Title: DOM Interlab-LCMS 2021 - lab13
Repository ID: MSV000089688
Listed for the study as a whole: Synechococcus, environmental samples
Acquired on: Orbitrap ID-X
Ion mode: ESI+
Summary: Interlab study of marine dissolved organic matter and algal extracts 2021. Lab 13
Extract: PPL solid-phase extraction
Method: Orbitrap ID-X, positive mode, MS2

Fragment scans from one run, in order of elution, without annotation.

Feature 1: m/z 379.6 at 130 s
strong (>30%): 250.3 232.3
medium (5-30%): 379.6 251.3 379.5 233.3 188.3 105.1 176.3
weak (<5%): 361.5 173.5 71.2 170.3 362.5 363.5 146.9 100.2 204.3

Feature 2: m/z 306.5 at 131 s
strong (>30%): 306.5
medium (5-30%): 306.5 274.4 96.2 306.4 258.4
weak (<5%): 289.4 137.2 256.4 191.3 228.4 119.2 278.4 83.2 218.3 243.4 260.3 227.1

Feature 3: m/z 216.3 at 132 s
strong (>30%): 98.2 140.2 216.3 156.3 113.2
medium (5-30%): 124.2 125.2 166.3 142.2 184.3 172.3 216.4 85.1 70.1 96.2 100.2 152.1 81.1

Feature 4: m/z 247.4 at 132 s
strong (>30%): 247.4 229.3 247.3 201.3 157.2
medium (5-30%): 247.4 174.3 247.4 201.3 155.2 185.2 225.1 183.3 129.2 173.3 159.2
weak (<5%): 143.2 173.5

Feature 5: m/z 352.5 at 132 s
strong (>30%): 160.3 352.5 352.6 320.5
medium (5-30%): 173.5 352.5 174.3 335.5 144.2 88.2 352.5 74.1 335.5 142.2 114.2 85.1 124.2
weak (<5%): 112.0

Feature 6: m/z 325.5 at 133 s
strong (>30%): 165.2 182.3 325.5 325.5 136.2 84.1 144.2
medium (5-30%): 308.4 123.2 147.2 262.4 202.3 93.1 325.5 325.6 75.1 307.4 119.2

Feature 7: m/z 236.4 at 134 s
strong (>30%): 236.4 236.4 218.3
medium (5-30%): 200.3 172.3 236.3 173.1 236.4 191.2 208.2 173.5 218.3 195.3 218.3
weak (<5%): 196.2 236.2 192.3 174.3

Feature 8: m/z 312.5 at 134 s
strong (>30%): 312.5 312.5 249.1 312.5
medium (5-30%): 175.1 139.2 88.1 252.4 193.1 231.1 85.0 221.1 267.2 294.5 295.4 169.2 135.2 173.5

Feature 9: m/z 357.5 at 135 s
strong (>30%): 357.5
medium (5-30%): 311.4 357.6 283.4 310.4 297.4 282.4 340.4 323.4 342.5 173.5 340.5 357.5 294.4 205.3 146.8 208.3 146.9

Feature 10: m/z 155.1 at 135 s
strong (>30%): 73.0 114.1 91.0 132.1
medium (5-30%): 95.1 109.1 155.2 114.2 155.3 137.2 127.2 81.2 67.1 73.1 155.1 109.2 71.1
weak (<5%): 109.2

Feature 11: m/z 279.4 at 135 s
strong (>30%): 279.4 219.3 279.4
medium (5-30%): 149.2 279.4 261.4 234.2
weak (<5%): 119.1 172.1 201.2 87.1 99.1 205.3 233.4 219.3 229.3 234.3 201.3

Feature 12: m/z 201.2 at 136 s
strong (>30%): 132.1 115.2 123.2 116.1 114.1 160.1 151.2
medium (5-30%): 201.4 95.2 150.1 85.1 81.2 119.2 105.2 201.3 156.1 178.2 86.1

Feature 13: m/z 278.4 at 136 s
strong (>30%): 278.4 278.5
medium (5-30%): 219.3 278.5 278.4 126.2 201.2 214.1 85.1 261.4
weak (<5%): 260.4 214.2 218.3 149.2 260.4 246.4 166.3 214.2

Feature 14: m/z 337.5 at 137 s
strong (>30%): 337.5 337.5 173.5
medium (5-30%): 319.4 120.2 233.2 177.3 251.2 87.1 291.4 321.4 287.4 337.6 319.5 232.3 126.2 320.4 292.4

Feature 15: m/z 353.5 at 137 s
strong (>30%): 353.5 353.5 353.6 249.1 173.5
medium (5-30%): 335.5 85.1 221.1 160.3 175.1 321.5 161.3 321.4 336.5 193.1 231.1 267.2 247.4

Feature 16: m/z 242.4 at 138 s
strong (>30%): 132.1 160.1 116.1 242.4 242.4
medium (5-30%): 178.2 164.3 242.4 242.4 150.1 150.2 182.3 210.3 224.4 134.1 242.3 136.2 196.3

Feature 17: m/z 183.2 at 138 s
strong (>30%): 114.1 132.1
medium (5-30%): 183.3 73.0 160.1 127.2 57.0 142.1 91.0 87.1 123.2 119.1 81.2 95.2 155.1
weak (<5%): 93.2 67.1 183.2

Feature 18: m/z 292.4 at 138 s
strong (>30%): 292.4
medium (5-30%): 292.5 292.4 216.4 260.4
weak (<5%): 274.4 248.4 150.2 173.5 246.4 251.3 84.1 274.4 264.4 233.3 104.2 133.2 292.5

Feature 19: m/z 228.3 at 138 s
strong (>30%): 168.3 228.3 122.2
medium (5-30%): 150.2 80.1 88.1 95.2 126.2 228.3 228.4 228.4 228.5 81.2 182.1 120.1 123.2 108.2 182.3

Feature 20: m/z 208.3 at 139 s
strong (>30%): 85.0 208.3
medium (5-30%): 103.1 126.1 144.1 121.1 208.4 121.2
weak (<5%): 208.3 57.0 190.3 208.3 167.2 166.3 165.2 173.5

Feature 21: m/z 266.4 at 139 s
strong (>30%): 266.4 266.4
medium (5-30%): 231.3 266.5 249.4 207.3 111.2 124.2 266.4
weak (<5%): 248.4 205.3 179.3 234.3 136.2 248.4 198.3 234.3 146.8

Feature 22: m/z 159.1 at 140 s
strong (>30%): 56.0 115.1 73.0
medium (5-30%): 91.0 136.1 159.2 159.3 71.1 95.2 154.1 118.1 159.2 126.1 131.2 103.2 97.1 113.2 85.1

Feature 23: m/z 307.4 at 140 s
strong (>30%): 59.1 126.1 184.3 291.4 291.4
medium (5-30%): 223.3 210.3 142.2 124.2 173.5 207.3 277.5 130.2 221.3 263.4 264.4 273.4 175.2

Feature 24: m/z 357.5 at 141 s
strong (>30%): 357.5
medium (5-30%): 357.6 283.4 357.5 341.5 340.4 310.4 282.4 297.4 311.4 146.8 173.5 249.1 323.4 357.5 340.5 251.4 249.3

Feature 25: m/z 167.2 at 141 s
strong (>30%): 85.0
medium (5-30%): 103.1 121.1 167.2 57.0 107.2 139.2 57.1 149.2 79.1
weak (<5%): 149.2 121.2 144.1 109.2 93.2 167.3 167.3 126.1

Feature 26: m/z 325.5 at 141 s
strong (>30%): 165.2 182.3 325.5 136.2 325.5 84.1
medium (5-30%): 144.2 308.4 123.2 173.5 119.2 325.5 93.1 307.4 202.3 325.6 262.4 147.2

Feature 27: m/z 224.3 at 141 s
strong (>30%): 114.1 160.1 224.4 132.1 142.1 224.4
medium (5-30%): 93.2 165.2 121.2 73.0 79.1 156.1 91.1 91.0 155.1 57.0 183.2 58.1

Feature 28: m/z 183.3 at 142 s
strong (>30%): 114.1 183.3 127.2 87.1
medium (5-30%): 142.1 132.1 57.0 81.2 183.2 93.2 73.0 101.1 123.2 91.0 160.1 67.1 95.2 119.1

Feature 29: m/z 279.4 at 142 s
strong (>30%): 279.4 279.4 219.3
medium (5-30%): 149.2 261.4 201.2 279.4 216.1 172.1
weak (<5%): 57.1 235.4 87.1 69.1 203.3 201.3 247.4 218.3 216.2

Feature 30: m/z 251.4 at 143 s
strong (>30%): 166.3 120.2 60.1 173.5
medium (5-30%): 212.2 230.2 221.3 193.3 207.3 95.2 236.3 235.3 81.2 97.2 235.4 193.3 105.2 230.2

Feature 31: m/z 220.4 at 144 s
strong (>30%): 220.4
medium (5-30%): 220.4 220.3 220.3 113.2 220.4
weak (<5%): 202.3 160.3 202.3 160.2 220.4 173.5 115.1 160.2 97.2 85.1 188.3 178.3

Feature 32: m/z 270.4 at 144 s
strong (>30%): 270.4
medium (5-30%): 270.4 252.4 253.4 270.4 270.5 188.1 196.3 229.2 252.4 173.5 229.3 179.2 153.2 95.2 234.3 253.4
weak (<5%): 270.5

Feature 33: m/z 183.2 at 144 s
strong (>30%): 183.3 114.1 127.2 132.1 87.1
medium (5-30%): 160.1 73.0 81.2 93.2 101.1 57.0 142.1 91.0 95.2 123.2 119.1 183.2 67.1

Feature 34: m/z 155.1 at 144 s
strong (>30%): 114.1 73.0 91.0
medium (5-30%): 132.1 155.3 114.2 109.1 95.1 81.2 155.2 109.2 73.1 95.2 67.1
weak (<5%): 155.2 123.1 155.3 79.1

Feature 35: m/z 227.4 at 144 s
strong (>30%): 227.4
medium (5-30%): 96.2 114.2 209.4 69.1 113.2
weak (<5%): 79.1 97.2 115.2

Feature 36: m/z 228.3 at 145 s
strong (>30%): 228.4
medium (5-30%): 210.4 168.3 228.3 96.2 97.2 114.2 115.2 122.2
weak (<5%): 69.1 228.3 80.1 150.2 88.1 70.1 114.2 164.1 120.1

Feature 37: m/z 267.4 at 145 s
strong (>30%): 267.4 231.3 249.4 179.3 205.3
medium (5-30%): 136.2 203.3 267.4 267.4 188.3
weak (<5%): 95.2 250.4 138.2 208.3 133.2 69.1 146.9 146.8

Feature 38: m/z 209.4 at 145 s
strong (>30%): 96.2 209.4 85.0 209.3 167.2 209.3
medium (5-30%): 113.2 69.1 103.1 86.0 191.3 144.1 209.4 149.2 173.5 192.3 209.3 79.1

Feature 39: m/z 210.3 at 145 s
strong (>30%): 210.4 192.3 210.3 164.3 146.2
medium (5-30%): 210.4 118.2 150.2 96.2 115.1 136.2 210.3 122.2 128.1 210.3 129.1 178.3 188.1

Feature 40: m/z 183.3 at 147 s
strong (>30%): 183.3 127.2 114.1 87.1 132.1
medium (5-30%): 81.2 93.2 73.0 160.1 101.1 123.2 57.0 67.1 91.0 95.2 142.1 109.2 119.1

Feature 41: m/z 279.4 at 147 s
strong (>30%): 279.4 279.4 219.3
medium (5-30%): 149.2 261.4 201.2 279.4 216.1
weak (<5%): 247.4 173.5 172.1 57.1 235.4 203.3 279.5 219.3 216.2 95.1

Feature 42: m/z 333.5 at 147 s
strong (>30%): 333.5 301.4
medium (5-30%): 333.5 315.4 269.2 242.3 255.4 302.4 251.1 287.4 293.4 149.2 273.4 227.3 333.4
weak (<5%): 173.5 165.2 257.4

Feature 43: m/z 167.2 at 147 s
strong (>30%): 85.0
medium (5-30%): 103.1 121.1 57.0 139.2 57.1 107.2 167.3 93.2 149.2 149.2
weak (<5%): 126.1 109.2 167.2 79.1 144.1 167.3 121.2

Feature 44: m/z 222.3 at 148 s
strong (>30%): 222.3 204.3 176.3 147.2
medium (5-30%): 222.4 222.4 112.1 161.2 148.2 58.1 180.2 181.3 208.3 91.1 119.2 140.1 178.3 163.2

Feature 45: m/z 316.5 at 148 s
strong (>30%): 316.5 316.5 217.3
medium (5-30%): 316.5 157.2 281.4 173.5 146.9 173.1 155.1 298.4 253.2 316.4 263.4 253.4 146.8 146.8 299.4

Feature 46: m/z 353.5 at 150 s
strong (>30%): 353.5 325.5
medium (5-30%): 307.5 212.3 184.3 167.2 335.5 326.5
weak (<5%): 308.5 290.4 296.5 195.3 353.5 194.3 240.3 278.4 267.2 249.1

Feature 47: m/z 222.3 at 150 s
strong (>30%): 114.1 142.1
medium (5-30%): 93.2 160.1 132.1 165.2 121.2 57.0 79.1 98.1 91.1 58.1 73.0
weak (<5%): 156.1 60.1 91.0 206.3 138.1

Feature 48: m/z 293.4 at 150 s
strong (>30%): 293.4
medium (5-30%): 180.2 293.4 212.1 293.5 275.4 88.1
weak (<5%): 86.2 263.4 108.2 276.4 136.2 293.5 144.2 154.2 230.2 229.4 173.5

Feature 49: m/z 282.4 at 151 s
strong (>30%): 282.4
medium (5-30%): 282.5 282.4 208.3 157.1 242.3 264.4 173.5 282.5
weak (<5%): 264.4 58.1 219.3 265.4 282.4 219.2 282.4 198.2 121.2

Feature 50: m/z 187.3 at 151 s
strong (>30%): 86.2 81.2 109.2 141.2 99.2 85.1 137.2
medium (5-30%): 123.2 95.2 169.3 146.3 146.2 88.1 127.2 129.2 173.5 100.2 169.2

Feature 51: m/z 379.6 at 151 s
strong (>30%): 250.3 232.3
medium (5-30%): 188.3 379.6 379.5 251.3 233.3 138.2 204.3 105.1
weak (<5%): 361.5 173.5 126.2 379.5 362.5 71.2 379.6 146.9

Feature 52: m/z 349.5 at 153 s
strong (>30%): 317.4 349.5 289.4 349.5
medium (5-30%): 173.5 318.4 331.5 349.6 349.4 290.4 173.5 230.3 302.4
weak (<5%): 160.3 271.4 281.4 259.7 206.2

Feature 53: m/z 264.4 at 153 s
strong (>30%): 264.4 264.4 264.5
medium (5-30%): 204.3 246.4 173.5 264.3 218.3 232.3 246.4 176.3
weak (<5%): 186.3 247.4 219.4 223.3 152.2 196.2 232.3

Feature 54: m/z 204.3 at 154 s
strong (>30%): 204.3 126.2 154.2 141.2 169.3 204.3 70.1 187.3 109.2 81.2
medium (5-30%): 204.3 112.2 88.2 129.2 204.3 99.2 115.1 172.2

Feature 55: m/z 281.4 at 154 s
strong (>30%): 281.4
medium (5-30%): 263.4 245.4 281.5 176.3 124.2 136.2 281.4 264.4 162.2 263.4 264.4 173.5
weak (<5%): 142.2 221.3 194.3 194.1 205.3

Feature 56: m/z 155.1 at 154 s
strong (>30%): 127.2 81.2 109.2 73.0 114.1 95.1 91.0
medium (5-30%): 85.1 132.1 155.2 79.1 67.1 155.3 83.1 109.1 114.2
weak (<5%): 55.1 73.1

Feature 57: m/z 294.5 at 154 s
strong (>30%): 294.5
medium (5-30%): 294.5 294.4 212.2 277.4 276.4
weak (<5%): 70.1 120.2 220.4 248.4 276.4 263.4 249.4 235.3 133.2 253.4 173.5 132.1

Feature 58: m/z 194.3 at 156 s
strong (>30%): 194.3 194.3 135.2
medium (5-30%): 194.3 162.3 112.1 134.2 194.3 176.3 130.1 58.1 107.2 176.3 71.0 106.2 173.5 130.1 166.3

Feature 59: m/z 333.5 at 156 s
strong (>30%): 333.5 301.4 333.5
medium (5-30%): 269.2 251.1 333.4 173.5 165.2 189.1 333.5 123.2 149.2 302.4 146.9 146.9 75.5 142.1 146.8

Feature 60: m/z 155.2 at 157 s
strong (>30%): 127.2 81.2 109.2 95.1
medium (5-30%): 85.1 114.1 73.0 91.0 155.2 79.1 132.1 67.1 83.1
weak (<5%): 155.3 109.1 55.1 114.2 99.1

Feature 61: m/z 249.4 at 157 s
strong (>30%): 249.4
medium (5-30%): 249.4 231.4 231.3 249.3 189.3 232.3
weak (<5%): 249.3 85.0 120.2 203.3 217.3 173.5 192.3 97.2 185.2 204.3 173.5

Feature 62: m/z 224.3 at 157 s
strong (>30%): 114.1 224.4 160.1 132.1 142.1 93.2
medium (5-30%): 224.4 165.2 121.2 73.0 79.1 155.1 91.1 58.1 206.3 57.0 178.1 156.1

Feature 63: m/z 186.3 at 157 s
strong (>30%): 186.3 168.3 111.2
medium (5-30%): 137.2 85.1 168.2 93.2 85.0 113.2 126.2 126.2 155.2 109.2 81.2 55.1 186.3 69.1 67.1

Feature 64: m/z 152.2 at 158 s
strong (>30%): 152.2
medium (5-30%): 152.3 110.2 124.2
weak (<5%): 97.1 85.6 137.2 109.2 108.6 97.1 81.2 82.1 134.2 134.2 124.2 57.0 106.1 88.1

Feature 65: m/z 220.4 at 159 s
strong (>30%): 220.4 220.4
medium (5-30%): 220.3 159.2 173.5 220.4 158.2
weak (<5%): 188.3 220.3 157.2 131.1 174.3 146.2 202.3 188.3 197.1 115.1 160.2

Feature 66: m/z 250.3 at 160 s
strong (>30%): 250.4 250.4 232.3
medium (5-30%): 250.4 250.4 204.3 105.1 232.4 250.3 250.4 232.3
weak (<5%): 168.1 218.3 250.3 177.2 232.3 190.3 190.3

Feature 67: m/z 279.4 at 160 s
strong (>30%): 279.4 219.3 279.4
medium (5-30%): 149.2 279.4 247.4 234.2 261.4
weak (<5%): 172.1 179.3 216.1 173.5 57.1 215.4 216.2 219.3 95.2 74.1

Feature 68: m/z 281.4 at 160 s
strong (>30%): 281.4 245.4
medium (5-30%): 263.4 281.4 281.5 219.4 176.3 193.3 264.4 124.2 173.5 208.3
weak (<5%): 194.1 95.2 263.4 217.2 221.3 237.4

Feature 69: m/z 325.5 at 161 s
strong (>30%): 325.5 325.5
medium (5-30%): 307.4 293.4 173.5 325.5 93.1 275.4 308.4 136.2 75.1 284.6 206.3 243.2 247.4 237.3 289.4 111.2

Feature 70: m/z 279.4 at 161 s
strong (>30%): 279.4 279.4 219.3
medium (5-30%): 149.2 201.2 247.4 279.4 216.1 261.4
weak (<5%): 172.1 219.3 262.4 220.3 261.3 95.2 179.3 57.1 201.3

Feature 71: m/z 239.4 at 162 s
strong (>30%): 89.1 90.2 134.2
medium (5-30%): 133.2 173.5 222.3 190.3 222.4 180.3 208.3 176.2 226.3 135.2 178.3 180.2 70.1 99.1
weak (<5%): 124.2

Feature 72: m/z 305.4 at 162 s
strong (>30%): 305.5 176.3 102.2 116.2
medium (5-30%): 144.2 245.4 305.5 84.1 305.4 199.3 231.3 273.4 196.3 173.5 254.1 136.2 173.5 256.3

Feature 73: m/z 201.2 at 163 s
strong (>30%): 132.1 123.2 116.1 151.2 95.2 114.1
medium (5-30%): 160.1 81.2 150.1 105.2 137.2 201.3 119.2 156.1 178.1 57.1 201.3 79.1

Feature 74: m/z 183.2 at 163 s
strong (>30%): 114.1 132.1
medium (5-30%): 73.0 160.1 183.3 123.2 127.2 91.0 57.0 119.1 142.1 87.1 81.2 95.2 155.1 183.3
weak (<5%): 99.1 165.3
